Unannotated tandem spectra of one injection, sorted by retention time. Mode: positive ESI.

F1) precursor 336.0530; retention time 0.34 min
71.0339: 13; 88.0597: 14; 105.0846: 3; 177.0331: 100; 230.0350: 6; 283.0347: 9

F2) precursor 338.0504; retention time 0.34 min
71.0383: 19; 73.0346: 4; 88.0644: 16; 90.0612: 5; 105.0912: 5; 177.0429: 100; 179.0398: 98; 230.0467: 4; 232.0425: 8; 285.0489: 16

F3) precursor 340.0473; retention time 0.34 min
71.0394: 12; 73.0355: 7; 88.0647: 14; 90.0616: 7; 177.0432: 39; 179.0404: 100; 181.0374: 36; 232.0448: 7; 234.0403: 4; 287.0420: 6

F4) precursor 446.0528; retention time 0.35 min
71.0389: 7; 88.0638: 11; 105.0899: 4; 107.0873: 6; 177.0435: 73; 179.0410: 100; 181.0370: 23; 194.0726: 3; 196.0671: 5; 230.0520: 5; 232.0440: 17; 234.0405: 7; 283.0484: 11; 285.0481: 54; 287.0452: 36; 336.0540: 6; 338.0490: 39; 340.0465: 53; 342.0490: 6; 391.0591: 4; 393.0559: 11; 446.0588: 6

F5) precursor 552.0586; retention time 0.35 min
177.0425: 34; 179.0406: 42; 232.0413: 8; 283.0482: 17; 284.0516: 9; 285.0481: 47; 287.0432: 30; 336.0539: 29; 337.0472: 10; 338.0491: 100; 339.0502: 34; 340.0461: 52; 389.0566: 9; 391.0562: 32; 392.0539: 25; 393.0499: 37; 444.0573: 32; 445.0566: 21; 446.0547: 28; 471.5538: 8; 497.0606: 14; 499.0532: 25

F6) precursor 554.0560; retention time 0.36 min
177.0438: 45; 179.0383: 59; 232.0438: 18; 234.0454: 18; 285.0526: 21; 287.0472: 37; 338.0526: 68; 339.0523: 36; 340.0490: 100; 342.0452: 49; 391.0467: 20; 391.0699: 22; 392.0562: 21; 393.0505: 37; 395.0445: 34; 446.0547: 40; 447.0481: 27; 448.0522: 55; 450.0506: 18; 473.5661: 18; 501.0607: 22; 503.0485: 21

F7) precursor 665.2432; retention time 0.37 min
233.0923: 4; 270.1131: 4; 297.1196: 5; 298.1070: 8; 315.0970: 9; 315.1356: 27; 333.1071: 11; 360.9566: 4; 443.1431: 16; 461.1524: 12; 512.1843: 5; 528.2042: 6; 529.2083: 34; 530.2043: 4; 547.2155: 4; 587.2112: 16; 587.2344: 4; 605.2326: 6; 627.2224: 6; 629.2176: 20; 647.2356: 36; 665.2404: 100

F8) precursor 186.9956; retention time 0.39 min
104.9922: 100; 112.8956: 27; 186.9945: 17

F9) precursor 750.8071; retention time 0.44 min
112.8961: 11; 136.9390: 14; 218.9404: 13; 234.9165: 14; 276.8990: 10; 292.8760: 90; 300.9463: 9; 308.8479: 14; 316.9196: 26; 332.8907: 15; 390.8462: 18; 414.8965: 15; 456.8768: 33; 472.8555: 62; 488.8304: 19; 496.8985: 18; 554.8536: 51; 570.8325: 63; 578.9019: 12; 586.8124: 9; 652.8276: 47; 750.8090: 100

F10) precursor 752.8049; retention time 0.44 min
136.9396: 22; 234.9141: 19; 278.8943: 14; 292.8763: 39; 294.8758: 80; 316.9200: 34; 318.9148: 21; 376.8660: 18; 392.8993: 53; 416.8795: 16; 458.8796: 19; 474.8477: 59; 490.8189: 27; 556.8565: 59; 572.8268: 87; 578.9058: 19; 596.8634: 16; 610.8820: 16; 654.8245: 40; 654.8554: 19; 654.8828: 24; 752.7964: 100

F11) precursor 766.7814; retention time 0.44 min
112.8953: 12; 136.9390: 9; 210.8701: 6; 218.9418: 11; 234.9197: 12; 292.8751: 71; 308.8484: 39; 316.9219: 28; 332.8914: 21; 374.8277: 5; 390.8486: 17; 406.8303: 5; 414.8940: 14; 472.8546: 39; 488.8288: 53; 496.8963: 5; 512.8829: 9; 570.8284: 48; 586.8077: 54; 610.8383: 8; 668.8069: 45; 766.7797: 100

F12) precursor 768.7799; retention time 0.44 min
136.9402: 16; 234.9172: 22; 292.8760: 44; 294.8729: 64; 294.9267: 15; 310.8483: 32; 316.9174: 19; 392.8463: 18; 392.9015: 35; 472.8465: 14; 474.8533: 39; 490.8285: 47; 496.9104: 16; 572.8271: 60; 572.8816: 18; 588.7908: 25; 588.8154: 29; 668.7985: 15; 670.7812: 16; 670.8074: 26; 670.8562: 31; 768.7842: 100

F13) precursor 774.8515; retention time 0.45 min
136.9392: 13; 218.9424: 21; 234.9163: 25; 300.9457: 19; 308.8463: 4; 316.9186: 94; 332.8924: 24; 382.9445: 3; 398.9211: 27; 414.8944: 22; 480.9243: 26; 496.8978: 63; 512.8768: 12; 578.7332: 4; 578.9015: 50; 594.8710: 68; 610.8473: 9; 676.8732: 38; 774.8496: 100

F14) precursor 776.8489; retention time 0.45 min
136.9404: 12; 218.9436: 13; 234.9175: 14; 236.9162: 10; 300.9475: 11; 316.9214: 35; 318.9173: 29; 332.8931: 13; 334.8931: 13; 414.8931: 12; 416.8948: 17; 480.9270: 11; 482.9265: 18; 496.8986: 17; 498.8988: 40; 514.8728: 13; 580.8974: 30; 594.8684: 17; 596.8723: 45; 678.8719: 28; 716.8123: 10; 776.8468: 100

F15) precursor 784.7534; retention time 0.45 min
234.9172: 21; 292.8745: 18; 294.8712: 30; 308.8496: 18; 310.8480: 43; 316.9161: 17; 332.8935: 24; 392.8510: 15; 392.9004: 16; 488.8232: 17; 490.8232: 39; 490.8772: 12; 506.7980: 20; 586.8051: 15; 588.7974: 66; 602.7709: 11; 604.7659: 34; 610.8384: 11; 626.7391: 19; 686.7690: 39; 724.7083: 17; 784.7618: 100

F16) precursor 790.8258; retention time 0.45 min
136.9405: 18; 218.9430: 25; 234.9158: 43; 300.9464: 12; 316.9198: 89; 332.8933: 50; 398.9242: 17; 414.8957: 45; 430.8605: 4; 430.8808: 5; 496.8944: 63; 512.8694: 71; 528.8477: 9; 594.8705: 81; 610.8456: 70; 626.8143: 7; 692.7581: 5; 692.8459: 43; 790.8224: 100

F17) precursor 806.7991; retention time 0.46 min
136.9400: 17; 218.9416: 13; 234.9171: 56; 316.9196: 48; 332.8935: 96; 414.8958: 36; 430.8704: 20; 512.7800: 4; 512.8689: 90; 526.9241: 4; 528.8428: 44; 550.8837: 4; 610.8460: 100; 610.9169: 3; 626.8188: 48; 626.9308: 4; 708.8301: 33; 708.9133: 5; 708.9697: 3; 724.8644: 6; 746.7474: 5; 806.7998: 95

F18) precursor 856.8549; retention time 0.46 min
136.9389: 7; 218.9415: 21; 234.9160: 17; 300.9477: 25; 316.9181: 52; 332.8905: 17; 398.9219: 20; 414.8960: 7; 464.9496: 7; 480.9215: 57; 488.8223: 6; 496.8961: 44; 512.8719: 7; 562.7576: 12; 562.9265: 15; 578.8950: 64; 594.8787: 24; 660.7451: 8; 660.9003: 23; 676.8732: 40; 758.8817: 52; 856.8502: 100

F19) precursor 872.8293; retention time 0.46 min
136.9402: 6; 218.9422: 14; 234.9169: 29; 300.9425: 16; 316.9206: 64; 332.8931: 28; 398.9229: 22; 414.8948: 23; 430.8737: 7; 480.9291: 29; 496.8988: 67; 512.8655: 21; 518.8364: 7; 578.9016: 48; 594.8696: 71; 610.8441: 19; 676.8785: 34; 692.8467: 33; 774.7721: 6; 774.8467: 64; 842.7471: 13; 872.8206: 100

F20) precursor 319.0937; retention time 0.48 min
94.9309: 12; 122.9248: 4; 136.9396: 70; 138.9385: 100; 176.8729: 3; 218.9430: 29; 220.9017: 6; 220.9406: 44; 234.9195: 4; 236.9149: 16; 274.9101: 8; 319.0945: 61

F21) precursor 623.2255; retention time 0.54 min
116.9689: 1; 195.0331: 4; 209.2015: 4; 219.1691: 1; 220.1828: 1; 237.0809: 8; 307.0828: 1; 325.0920: 9; 337.0929: 7; 388.1914: 1; 414.2055: 1; 415.2215: 1; 425.1336: 14; 426.1346: 1; 427.1331: 6; 427.1633: 1; 429.1332: 1; 431.7905: 1; 463.0844: 1; 503.1220: 1; 562.9127: 3; 623.2248: 100

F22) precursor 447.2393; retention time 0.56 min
59.0612: 39; 60.0651: 6; 349.1751: 1; 429.3422: 3; 430.1876: 3; 447.2386: 100

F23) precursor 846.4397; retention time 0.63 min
119.0867: 11; 135.0812: 3; 281.1393: 7; 415.2116: 100; 432.2386: 44; 846.4409: 17

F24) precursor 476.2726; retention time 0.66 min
59.0642: 12; 60.0666: 5; 62.0620: 1; 91.0560: 1; 100.1218: 1; 107.0845: 1; 119.0850: 15; 133.0836: 1; 135.0802: 3; 147.0652: 1; 281.1459: 4; 281.2607: 5; 297.1346: 2; 377.2621: 10; 388.1727: 1; 415.2133: 16; 416.2682: 1; 441.3127: 5; 459.2155: 14; 476.2721: 100

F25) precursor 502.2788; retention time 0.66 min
88.0775: 21; 119.0865: 10; 129.0524: 1; 133.0662: 1; 135.0824: 2; 281.1388: 2; 349.2553: 1; 405.9594: 2; 415.2081: 20; 431.3571: 1; 441.1970: 1; 449.3593: 2; 502.2788: 100

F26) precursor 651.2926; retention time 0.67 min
116.9686: 5; 195.0361: 34; 219.1757: 4; 237.0840: 100; 337.1068: 20; 415.2203: 7; 432.2447: 11; 437.1923: 15; 453.1770: 10; 454.1777: 5; 457.1813: 10; 491.1201: 5; 591.1563: 6; 651.3021: 8

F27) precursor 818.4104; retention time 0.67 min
119.0857: 10; 281.1373: 5; 387.1778: 30; 404.2045: 15; 415.2106: 100; 432.2372: 48; 818.4054: 20

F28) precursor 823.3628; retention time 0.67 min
409.1583: 29; 437.1923: 100; 453.1573: 3; 823.3604: 24

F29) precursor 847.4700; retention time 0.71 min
119.0864: 16; 120.0895: 4; 135.0809: 4; 281.1385: 7; 282.1428: 4; 415.2112: 100; 416.2152: 100; 432.2377: 46; 433.2413: 46

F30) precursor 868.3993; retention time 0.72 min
453.1661: 100; 454.1705: 96

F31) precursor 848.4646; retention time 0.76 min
119.0852: 16; 120.0885: 6; 135.0800: 4; 281.1361: 6; 282.1409: 4; 415.2107: 69; 416.2139: 100; 417.2171: 66; 432.2368: 27; 433.2404: 40; 434.2431: 27

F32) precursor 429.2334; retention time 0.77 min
59.0638: 13; 116.9716: 13; 119.0843: 89; 133.1005: 100; 135.0845: 15; 190.1681: 18; 195.0338: 12; 221.1218: 9; 224.1678: 13; 286.1349: 13; 309.0444: 10; 309.1730: 48; 313.1157: 25; 341.2493: 8; 368.9913: 16; 369.0060: 50; 369.2264: 11; 371.0470: 10; 383.3249: 24; 394.2935: 9; 394.3103: 9; 412.3102: 10

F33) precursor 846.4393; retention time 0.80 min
119.0857: 10; 281.1383: 6; 415.2111: 100; 432.2379: 28; 846.4398: 10

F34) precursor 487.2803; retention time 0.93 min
59.0631: 18; 73.0816: 2; 119.0848: 1; 169.0900: 1; 250.9873: 2; 324.9032: 1; 367.2110: 1; 416.3511: 4; 416.3734: 2; 426.9393: 1; 427.0119: 6; 427.2196: 4; 433.3672: 1; 434.3442: 2; 434.3873: 1; 445.0224: 2; 451.3697: 1; 452.3447: 1; 469.3164: 1; 470.2158: 1; 470.3550: 1; 487.2798: 100

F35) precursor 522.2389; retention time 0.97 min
260.9920: 5; 337.0231: 11; 393.0851: 39; 449.1472: 100; 505.2160: 13; 522.2370: 14

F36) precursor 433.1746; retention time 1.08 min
119.0856: 38; 120.0887: 21; 135.0811: 13; 136.0848: 14; 281.1346: 4; 282.1451: 7; 415.3576: 7; 416.2147: 100; 433.1791: 8

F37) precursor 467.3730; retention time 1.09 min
59.0636: 6; 95.0880: 7; 121.1038: 10; 125.0936: 5; 263.1789: 7; 299.2592: 6; 301.2083: 12; 303.2312: 8; 333.2763: 6; 351.2702: 6; 389.3403: 19; 403.3556: 31; 403.3703: 22; 407.1714: 9; 413.3371: 88; 421.3846: 21; 431.3466: 100; 432.3193: 43; 445.3896: 9; 449.3594: 81; 450.3657: 9; 467.3687: 75

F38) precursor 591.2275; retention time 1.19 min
116.9665: 7; 195.0355: 100; 591.2318: 17

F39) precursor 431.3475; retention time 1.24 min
59.0624: 67; 116.9692: 5; 195.0371: 26; 237.0821: 25; 253.1933: 2; 271.2079: 5; 321.2567: 3; 413.3050: 3; 413.3296: 10; 414.3023: 14; 431.3475: 100

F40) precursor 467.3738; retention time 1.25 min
93.0700: 10; 123.1217: 6; 133.0982: 3; 279.2367: 4; 315.2318: 5; 385.3584: 21; 389.3436: 21; 413.3399: 91; 414.3299: 5; 431.3455: 52; 431.3647: 32; 449.3559: 100

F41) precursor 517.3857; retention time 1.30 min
59.0585: 2; 104.1040: 6; 105.1130: 6; 195.0369: 10; 337.2011: 11; 403.2766: 6; 457.2546: 10; 458.2337: 58; 499.3847: 35; 517.3808: 100

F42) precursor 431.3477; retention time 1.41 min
59.0632: 82; 116.9652: 3; 195.0368: 11; 237.0845: 14; 431.3499: 100

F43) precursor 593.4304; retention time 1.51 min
116.9683: 1; 119.0843: 2; 120.0891: 1; 133.0853: 1; 195.0374: 5; 248.2128: 2; 292.2382: 4; 399.2258: 2; 414.1911: 2; 449.2542: 3; 450.2590: 2; 533.1979: 5; 533.3627: 2; 534.2512: 2; 534.2698: 6; 535.3604: 2; 548.2775: 2; 557.4609: 2; 575.4666: 2; 575.4780: 1; 576.4084: 25; 593.4338: 100

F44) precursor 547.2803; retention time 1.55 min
59.0627: 3; 89.0599: 5; 121.0645: 3; 133.0858: 9; 165.0918: 4; 166.0952: 3; 177.1094: 5; 184.0730: 14; 247.2068: 6; 248.2112: 7; 291.2318: 7; 292.2338: 14; 336.2613: 6; 403.2333: 9; 404.2375: 13; 529.3751: 7; 530.3775: 100; 547.2752: 26

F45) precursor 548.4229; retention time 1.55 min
59.0620: 5; 89.0595: 4; 133.0851: 7; 166.0966: 4; 184.0733: 14; 185.0729: 3; 247.2051: 4; 248.2068: 7; 249.2150: 4; 291.2344: 7; 292.2371: 9; 293.2351: 6; 404.2447: 7; 405.2370: 6; 530.3427: 4; 530.3801: 4; 531.3807: 100

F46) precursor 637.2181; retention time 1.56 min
59.0622: 14; 133.0844: 1; 165.0922: 4; 195.0389: 1; 559.3633: 8; 577.3731: 23; 581.2595: 1; 620.4370: 8; 637.2184: 100

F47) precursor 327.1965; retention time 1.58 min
91.0559: 5; 103.0410: 3; 103.0548: 3; 117.0732: 4; 119.0855: 100; 147.0754: 3; 152.0624: 4; 153.0686: 4; 207.1017: 9; 220.1201: 6; 235.1512: 8; 267.1635: 10; 285.1729: 3; 327.1936: 7

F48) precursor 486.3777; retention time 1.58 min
123.1215: 3; 263.2403: 6; 291.2356: 16; 315.1836: 4; 327.2569: 3; 349.3434: 4; 367.3538: 13; 391.3560: 6; 397.3455: 11; 405.3686: 8; 409.3760: 3; 415.3554: 62; 433.3680: 68; 451.3759: 15; 469.3870: 100; 486.3760: 50

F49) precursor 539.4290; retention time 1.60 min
223.1679: 4; 343.2625: 10; 361.2729: 4; 375.3622: 6; 379.2890: 10; 391.3513: 12; 393.3724: 4; 405.3724: 7; 407.3152: 4; 408.3247: 6; 457.3984: 3; 467.3828: 5; 467.3953: 5; 468.3969: 4; 479.1423: 3; 479.2913: 3; 485.4039: 10; 503.4081: 42; 504.4120: 22; 521.4189: 100; 522.4217: 14; 539.4338: 42

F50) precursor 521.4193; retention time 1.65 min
86.0984: 4; 104.1070: 20; 116.9687: 6; 125.0004: 6; 152.9917: 3; 184.0722: 56; 185.0767: 15; 195.0351: 71; 263.2346: 3; 337.2654: 3; 343.2710: 5; 353.3144: 4; 379.2904: 8; 391.3672: 10; 438.2159: 3; 462.2619: 17; 467.3700: 8; 485.3878: 11; 503.3155: 13; 503.3365: 19; 503.4075: 36; 521.4191: 100

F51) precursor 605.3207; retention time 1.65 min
59.0612: 5; 133.0844: 7; 184.0743: 8; 217.0169: 26; 305.2415: 5; 306.2471: 7; 411.0464: 14; 486.3400: 5; 520.3357: 6; 529.3449: 7; 546.3499: 13; 547.3537: 88; 587.0369: 5; 587.4069: 5; 588.4268: 30; 605.3251: 100

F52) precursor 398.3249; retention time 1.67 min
81.0690: 4; 121.0620: 26; 123.1142: 21; 148.0814: 11; 149.0220: 20; 271.1519: 54; 272.1579: 100; 297.1638: 24; 363.1520: 62; 398.3274: 53

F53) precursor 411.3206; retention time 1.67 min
59.0625: 42; 149.0239: 6; 150.0198: 3; 217.0175: 100; 293.0061: 7; 293.1752: 13; 337.1905: 5; 394.2355: 8; 411.3179: 75

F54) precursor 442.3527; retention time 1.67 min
59.0609: 9; 71.0830: 4; 83.0519: 1; 248.2016: 5; 271.1477: 2; 271.1573: 5; 313.0047: 7; 316.1799: 6; 369.0598: 6; 369.0747: 2; 379.3261: 8; 389.3322: 2; 425.2401: 2; 442.3504: 100

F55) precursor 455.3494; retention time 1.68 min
59.0631: 36; 261.1284: 3; 313.2794: 7; 314.2744: 21; 373.2157: 2; 376.0170: 3; 437.2874: 3; 455.3479: 100

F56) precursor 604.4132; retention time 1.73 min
89.0596: 7; 104.1071: 4; 133.0837: 11; 177.1087: 5; 184.0750: 7; 221.1340: 3; 261.2161: 7; 305.2473: 15; 447.2563: 14; 460.2488: 6; 519.3254: 14; 546.3561: 100; 587.4113: 64; 587.4592: 4

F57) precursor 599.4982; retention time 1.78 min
59.0629: 18; 104.1069: 3; 195.0363: 6; 469.1205: 2; 496.3424: 3; 497.3420: 1; 505.1720: 1; 518.3082: 3; 525.1785: 2; 526.1864: 8; 534.2746: 1; 537.3070: 1; 539.2706: 1; 539.3076: 2; 539.3495: 1; 541.3656: 2; 581.2552: 2; 581.3181: 1; 582.1758: 2; 582.2444: 18; 582.4536: 1; 599.4967: 100

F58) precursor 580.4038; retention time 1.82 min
184.0726: 14; 504.3405: 6; 522.3546: 100; 580.4031: 20

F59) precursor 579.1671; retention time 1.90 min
59.0644: 4; 117.0095: 12; 147.0223: 2; 215.1443: 2; 223.0502: 3; 279.1110: 10; 299.0162: 2; 299.1524: 2; 335.1798: 2; 355.2089: 7; 355.2291: 6; 385.2949: 29; 433.1488: 6; 433.3382: 2; 438.7299: 3; 458.2174: 2; 519.2121: 18; 549.1542: 34; 549.1794: 6; 561.3846: 3; 562.1942: 3; 579.1655: 100

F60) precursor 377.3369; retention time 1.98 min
59.0621: 22; 98.9756: 5; 195.0372: 10; 196.9207: 5; 214.9522: 6; 256.9659: 100; 274.9747: 20; 317.0202: 5; 319.1957: 45; 337.2027: 9

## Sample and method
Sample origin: Homo sapiens
Method: positive mode QTOF
Clinical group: healthy control
Material: fasted plasma
Project: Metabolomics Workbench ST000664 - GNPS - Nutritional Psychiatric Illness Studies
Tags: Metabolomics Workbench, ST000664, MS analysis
